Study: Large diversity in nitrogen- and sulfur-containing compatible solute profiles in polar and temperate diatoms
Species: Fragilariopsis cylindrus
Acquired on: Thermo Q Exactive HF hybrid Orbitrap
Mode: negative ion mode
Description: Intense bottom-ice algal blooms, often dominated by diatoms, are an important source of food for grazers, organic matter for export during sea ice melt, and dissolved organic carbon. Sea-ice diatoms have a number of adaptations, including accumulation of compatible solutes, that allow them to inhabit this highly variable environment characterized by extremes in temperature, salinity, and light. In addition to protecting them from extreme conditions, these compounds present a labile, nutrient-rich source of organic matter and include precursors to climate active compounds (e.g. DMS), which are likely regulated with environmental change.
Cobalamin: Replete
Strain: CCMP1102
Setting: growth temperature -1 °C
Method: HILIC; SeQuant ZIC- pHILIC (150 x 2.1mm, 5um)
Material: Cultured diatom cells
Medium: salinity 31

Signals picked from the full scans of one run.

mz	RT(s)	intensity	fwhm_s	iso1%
61.987	880	2.3e6	46	-
61.001	884	1.2e6	19	-
116.927	887	1.1e6	66	-
194.927	889	1.2e6	4	-
60.983	894	1.2e6	18	-
60.967	895	9.0e5	9	-
61.987	902	2.2e6	9	-
65.013	905	2.2e6	5	-
91.029	905	2.0e6	9	-
145.051	905	1.8e6	4	-
60.983	905	1.3e6	21	-
66.009	905	1.1e6	6	-
136.051	905	1.0e6	7	-
134.035	905	8.2e5	7	-
61.987	907	2.0e6	6	-
212.075	910	4.5e7	730	-
106.040	913	1.1e7	4	6
107.035	913	2.9e6	5	5
109.040	913	2.6e6	5	7
83.024	913	2.5e6	5	-
65.013	913	1.8e6	5	-
132.056	913	1.7e6	6	-
68.013	913	1.2e6	15	-
92.024	913	1.1e6	4	-
136.051	913	1.1e6	3	-
148.051	913	1.1e6	4	-
131.035	913	9.2e5	5	-
122.035	913	8.8e5	4	-
163.062	913	8.1e5	4	-
120.056	913	7.9e5	5	-
80.964	915	8.0e5	250	-
61.001	917	1.2e6	7	-
94.979	921	1.9e6	15	-
214.071	925	2.1e6	730	-
60.983	926	1.2e6	15	-
209.009	931	1.1e6	11	13
90.970	931	8.6e5	50	-
60.983	932	1.4e6	15	-
65.013	935	1.6e6	4	-
60.967	945	7.6e5	16	-
107.035	952	2.4e6	14	7
91.029	952	1.3e6	8	-
145.051	952	1.1e6	14	-
148.051	952	8.1e5	14	-
68.013	952	8.1e5	14	-
65.013	954	1.4e6	7	-
60.983	958	1.3e6	22	-
60.983	960	1.1e6	8	-
94.979	961	2.0e6	88	-
61.001	963	1.2e6	5	-
61.987	964	2.1e6	22	-
61.001	965	1.4e6	44	-
60.983	967	1.1e6	10	-
131.082	968	1.4e7	19	6
60.983	980	9.2e5	5	-
96.959	981	2.6e6	41	-
60.983	982	1.3e6	34	-
83.024	989	2.5e6	4	-
68.013	989	9.7e5	4	-
82.029	989	7.9e5	4	-
60.982	989	7.5e5	7	-
106.040	994	7.8e6	9	-
65.013	994	2.3e6	4	-
61.001	994	1.1e6	4	-
145.051	994	9.9e5	5	-
136.051	994	9.1e5	4	-
66.009	994	8.9e5	5	-
163.062	994	8.0e5	4	-
60.983	999	1.2e6	7	-
61.000	1000	1.3e6	29	-
61.987	1005	2.0e6	27	-
60.983	1005	1.2e6	8	-
61.001	1005	8.8e5	6	-
106.040	1009	9.8e6	17	-
107.035	1009	3.5e6	5	6
109.040	1009	2.5e6	18	-
145.051	1009	1.5e6	5	-
65.013	1009	1.1e6	5	-
148.051	1009	9.5e5	8	-
92.024	1009	9.4e5	5	-
122.035	1009	9.4e5	4	-
131.035	1009	9.1e5	5	-
120.056	1009	8.5e5	6	-
163.062	1009	8.1e5	6	-
136.051	1009	7.9e5	6	-
121.051	1009	7.9e5	17	-
130.040	1009	7.9e5	6	-
157.051	1009	7.5e5	5	-
61.987	1012	2.0e6	76	-
60.983	1019	1.1e6	12	-
96.959	1020	2.2e6	16	-
61.001	1020	1.3e6	20	-
68.013	1021	1.2e6	4	-
60.984	1023	8.8e5	8	-
61.000	1025	1.3e6	44	-
105.045	1025	7.6e5	5	-
96.959	1032	1.8e6	5	-
94.979	1032	1.7e6	45	-
61.001	1035	1.2e6	9	-
60.983	1041	1.3e6	11	-
